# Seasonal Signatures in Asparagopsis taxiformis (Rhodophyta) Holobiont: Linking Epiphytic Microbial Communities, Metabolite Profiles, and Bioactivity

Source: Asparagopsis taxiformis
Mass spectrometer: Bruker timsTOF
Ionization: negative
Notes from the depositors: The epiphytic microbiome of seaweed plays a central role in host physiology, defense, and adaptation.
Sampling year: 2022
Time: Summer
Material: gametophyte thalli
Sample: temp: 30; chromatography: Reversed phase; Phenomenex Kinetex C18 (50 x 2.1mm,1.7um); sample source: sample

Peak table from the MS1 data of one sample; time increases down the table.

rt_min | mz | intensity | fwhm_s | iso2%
7.31 | 228.932 | 8.2e3 | 23 | -
7.31 | 295.228 | 5.5e3 | 11 | -
7.31 | 701.377 | 5.1e3 | 7 | -
7.31 | 761.396 | 3.1e3 | 6 | -
7.33 | 299.260 | 6.5e3 | 8 | -
7.40 | 339.200 | 1.6e4 | 9 | -
7.42 | 423.252 | 1.0e5 | 7 | -
7.42 | 445.234 | 1.4e4 | 5 | -
7.42 | 485.227 | 5.8e3 | 5 | -
7.44 | 463.292 | 6.2e3 | 7 | -
7.44 | 225.186 | 6.2e3 | 5 | -
7.44 | 653.302 | 5.5e3 | 5 | -
7.49 | 737.333 | 4.0e3 | 17 | -
7.49 | 337.206 | 4.0e3 | 6 | -
7.49 | 757.362 | 3.8e3 | 10 | -
7.49 | 825.450 | 3.3e3 | 6 | -
7.51 | 653.376 | 3.4e5 | 6 | 8
7.51 | 713.397 | 2.5e5 | 6 | 9
7.51 | 699.382 | 5.4e4 | 6 | 9
7.51 | 675.358 | 4.6e4 | 9 | 9
7.51 | 689.353 | 2.0e4 | 6 | 34
7.51 | 607.191 | 1.8e4 | 9 | -
7.51 | 697.340 | 1.4e4 | 10 | -
7.51 | 735.379 | 8.0e3 | 9 | -
7.51 | 781.288 | 7.8e3 | 6 | -
7.51 | 537.308 | 3.1e3 | 6 | -
7.51 | 633.126 | 3.1e3 | 9 | -
7.51 | 733.307 | 3.1e3 | 10 | -
7.54 | 449.268 | 2.8e4 | 7 | -
7.54 | 583.317 | 1.5e4 | 7 | -
7.54 | 213.186 | 4.6e3 | 9 | -
7.54 | 523.308 | 4.2e3 | 11 | -
7.57 | 393.232 | 3.2e3 | 6 | -
7.59 | 409.273 | 5.7e4 | 7 | 4
7.59 | 437.268 | 7.1e3 | 9 | -
7.59 | 431.255 | 3.9e3 | 7 | -
7.63 | 473.283 | 1.2e4 | 5 | -
7.65 | 679.392 | 2.2e4 | 6 | 11
7.65 | 593.212 | 5.2e3 | 8 | -
7.65 | 511.304 | 4.0e3 | 9 | -
7.67 | 739.414 | 1.6e4 | 6 | -
7.67 | 897.336 | 1.3e4 | 6 | -
7.67 | 837.315 | 1.3e4 | 6 | -
7.67 | 701.374 | 7.5e3 | 7 | -
7.67 | 859.297 | 5.0e3 | 7 | -
7.67 | 723.355 | 3.3e3 | 5 | -
7.70 | 459.312 | 5.5e3 | 5 | -
7.71 | 435.289 | 7.0e3 | 8 | -
7.71 | 297.244 | 6.0e3 | 12 | -
7.73 | 321.211 | 7.5e3 | 4 | -
7.77 | 623.418 | 2.5e4 | 7 | 9
7.77 | 122.968 | 6.0e3 | 55 | -
7.77 | 645.400 | 4.5e3 | 6 | -
7.77 | 179.056 | 4.4e3 | 6 | -
7.79 | 299.202 | 1.0e4 | 6 | -
7.82 | 423.289 | 9.6e3 | 11 | -
7.82 | 299.260 | 3.6e3 | 6 | -
7.84 | 463.283 | 3.6e3 | 10 | -
7.86 | 400.869 | 3.7e3 | 25 | -
7.88 | 294.905 | 5.9e3 | 32 | -
7.88 | 233.155 | 4.3e3 | 8 | -
7.89 | 239.202 | 9.7e3 | 7 | -
7.89 | 228.932 | 8.8e3 | 55 | -
7.89 | 334.897 | 5.7e3 | 24 | -
7.91 | 188.940 | 1.7e4 | 58 | -
7.95 | 451.284 | 2.0e4 | 6 | -
7.97 | 255.234 | 4.5e4 | 10 | -
7.97 | 206.950 | 6.7e3 | 53 | -
7.99 | 301.218 | 5.3e3 | 6 | -
8.01 | 227.202 | 1.5e5 | 6 | -
8.03 | 449.304 | 8.1e3 | 7 | -
8.05 | 277.218 | 1.3e4 | 6 | -
8.12 | 491.323 | 8.7e4 | 6 | 6
8.12 | 551.344 | 6.1e4 | 6 | 6
8.12 | 513.305 | 2.3e4 | 6 | -
8.12 | 527.300 | 2.1e4 | 6 | 32
8.12 | 537.329 | 1.6e4 | 6 | -
8.12 | 535.287 | 7.9e3 | 8 | -
8.12 | 681.407 | 6.8e3 | 6 | -
8.12 | 573.327 | 4.8e3 | 10 | -
8.12 | 619.269 | 4.6e3 | 8 | -
8.12 | 250.145 | 4.1e3 | 5 | -
8.12 | 253.094 | 3.5e3 | 8 | -
8.12 | 595.308 | 3.5e3 | 6 | -
8.12 | 549.282 | 3.3e3 | 6 | -
8.17 | 437.304 | 3.5e4 | 8 | 4
8.17 | 327.291 | 7.2e3 | 6 | -
8.17 | 477.298 | 3.2e3 | 11 | -
8.21 | 666.061 | 6.3e3 | 5 | -
8.24 | 349.242 | 4.7e3 | 4 | -
8.24 | 735.282 | 3.7e3 | 7 | -
8.28 | 205.160 | 1.8e5 | 6 | -
8.28 | 517.339 | 5.9e3 | 6 | -
8.28 | 577.360 | 4.5e3 | 7 | -
8.32 | 439.322 | 5.5e3 | 6 | -
8.36 | 253.218 | 1.5e5 | 7 | -
8.44 | 281.249 | 1.1e4 | 18 | -
8.44 | 475.347 | 9.0e3 | 6 | -
8.46 | 303.234 | 6.6e3 | 6 | -
8.51 | 241.218 | 1.3e5 | 6 | 2
